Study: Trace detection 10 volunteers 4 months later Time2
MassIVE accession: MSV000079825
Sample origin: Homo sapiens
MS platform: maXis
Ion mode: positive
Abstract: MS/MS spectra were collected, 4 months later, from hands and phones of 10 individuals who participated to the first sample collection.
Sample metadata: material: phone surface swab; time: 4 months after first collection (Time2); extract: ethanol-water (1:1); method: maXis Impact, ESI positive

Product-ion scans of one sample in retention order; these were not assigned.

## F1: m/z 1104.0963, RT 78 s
8–33 %: 154.9508	183.2058	184.1032	186.1130	187.0890	233.0722	677.9800	789.9988	1021.8593	1040.9633	1041.8175	1059.9761 | > 33 %: 181.0818	183.0988

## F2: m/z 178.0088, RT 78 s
8–33 %: 97.9014	129.9780	132.0020	135.9210	137.0708	161.0620 | > 33 %: 96.0923	104.0077	127.9619	136.0737	146.0427	150.0110	166.0736

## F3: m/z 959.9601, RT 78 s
8–33 %: 153.0466	309.0973	483.9919	498.9748	592.4571	655.4319	696.3484	706.5105	765.4404	840.3422	845.6524	866.8907	957.9955 | > 33 %: 959.9703

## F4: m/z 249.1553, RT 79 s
8–33 %: 101.0314	109.0378	114.0888	153.0564	154.0824	167.0085	174.9897	175.0819	175.9176	181.9795	221.0920	223.9837 | > 33 %: 136.0720	177.0810

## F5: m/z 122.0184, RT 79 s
8–33 %: 105.0678	111.0419 | > 33 %: 79.0142	82.0227	84.9575	88.0226	91.0252	97.0231	99.0092	100.0328

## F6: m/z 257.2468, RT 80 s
> 33 %: 91.0412	109.1022	122.0040	169.0232	189.0432	198.0409	201.9445	207.0502	223.0792	228.0288	240.2022	241.1439	246.1421	253.0624

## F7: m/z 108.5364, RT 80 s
8–33 %: 99.9084 | > 33 %: 79.0190	87.0079	88.0264

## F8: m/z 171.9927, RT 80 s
> 33 %: 81.9687	84.9650	97.0643	109.0669	114.0908	125.9810	132.0038	139.0292	150.0139	153.9466	154.9607	159.0654	168.0285	170.0468

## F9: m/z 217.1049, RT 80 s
> 33 %: 84.9595	105.0352	129.9843	136.0766	139.0808	150.0186	160.0483	164.1047	173.0863	178.0092	181.1241	194.0928	196.0964	201.1280

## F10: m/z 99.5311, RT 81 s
> 33 %: 79.0190	82.9845	88.0227	97.0300

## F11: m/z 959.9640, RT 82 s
> 33 %: 231.0622	247.9314	336.2978	509.7690	674.3113	696.9687	813.6732	825.9673	878.0486	922.0006	932.0168	949.9773	958.0431	959.9714

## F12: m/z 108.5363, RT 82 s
> 33 %: 78.9996	86.0066	87.0024	98.0137

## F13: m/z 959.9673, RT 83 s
8–33 %: 359.0081	659.9849 | > 33 %: 136.0742	299.9292	500.4698	565.9567	716.0753	718.0204	720.8175	847.9344	883.0326	955.9855	957.9998	959.9575

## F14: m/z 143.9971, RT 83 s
8–33 %: 85.0513	103.0701	107.0848	126.1002	126.9800	141.0215 | > 33 %: 81.1132	84.9584	102.9729	104.0081	121.0649	125.9834	127.0922	143.9949

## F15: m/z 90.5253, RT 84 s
8–33 %: 82.0173 | > 33 %: 79.0173	88.0215

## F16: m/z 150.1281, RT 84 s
≤ 8 %: 84.9558	84.9687	90.9766	110.0083	114.9834	116.0036	120.9401	127.0114	128.0191	135.1076	136.1090	148.0482 | 8–33 %: 132.0037 | > 33 %: 150.1278

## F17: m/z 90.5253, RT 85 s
> 33 %: 76.4710	79.0197	81.5187	88.0208	90.5241

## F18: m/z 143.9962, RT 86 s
8–33 %: 81.0648	85.0769	122.0178	124.0192	125.9870	140.0588 | > 33 %: 84.9573	84.9723	126.1001	140.0305	143.9952

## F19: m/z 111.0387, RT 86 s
8–33 %: 82.0731	100.9394	109.0481 | > 33 %: 79.0198	88.0039	88.0190	91.0051	91.0279	96.0122	97.0270	99.0128	100.1173	102.0321	107.0230

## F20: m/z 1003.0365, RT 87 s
8–33 %: 220.8966	241.0663	436.0095	617.8544	790.0093	901.9619	944.1208	944.9282	945.2280	945.9869	967.9716 | > 33 %: 682.7759	733.4063	943.9762

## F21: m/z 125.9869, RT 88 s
8–33 %: 102.9750	108.9961 | > 33 %: 84.9587	115.9649

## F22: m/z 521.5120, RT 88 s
8–33 %: 228.9069	232.0006	234.9351	238.9512	271.0428	321.9203	321.9500	338.1063	489.9818	491.4940	499.0055	499.5023	507.5034 | > 33 %: 498.4962

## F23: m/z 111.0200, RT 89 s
8–33 %: 100.1312 | > 33 %: 79.0171	91.0088	97.0309

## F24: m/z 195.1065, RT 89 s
8–33 %: 109.1000	133.0865	135.0545	137.0739	149.0061	154.0477	154.0897	154.9630	156.0077	157.0086	163.0735	176.9802	182.1109 | > 33 %: 136.0724

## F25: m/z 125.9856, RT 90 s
8–33 %: 97.9900	124.1300 | > 33 %: 84.9598	85.0659	86.9745	97.8718	109.0024	124.0524	125.9862

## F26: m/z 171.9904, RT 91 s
8–33 %: 84.9599	88.9587	113.9379	119.0999	133.0086	134.9390	145.1038	153.0589	153.0933	159.0302 | > 33 %: 114.0921	132.0065	148.0167	150.0167

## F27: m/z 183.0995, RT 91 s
8–33 %: 86.0120	97.9697	98.9775	119.0869	126.0577	137.0626	143.9768	145.0295	160.9769	161.9680	167.0135 | > 33 %: 141.9585	159.9682	183.0985

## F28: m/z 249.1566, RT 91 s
8–33 %: 136.9205	154.0799	165.9735	189.1142	227.9656 | > 33 %: 136.0734	137.0755	137.0952	189.0814	191.0761	213.1598	233.0538	237.1397

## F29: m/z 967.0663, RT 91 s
8–33 %: 228.9251	237.9587	238.9668	321.9252	342.9505	491.9975	565.9553	685.9469	714.2333	789.9885	922.7855	923.0097	924.0111 | > 33 %: 922.0076

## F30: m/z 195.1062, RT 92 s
8–33 %: 114.0973	139.0408	152.9604	178.0224 | > 33 %: 135.0760	136.0748	153.9836	160.9862	167.0727	171.0109	172.9734
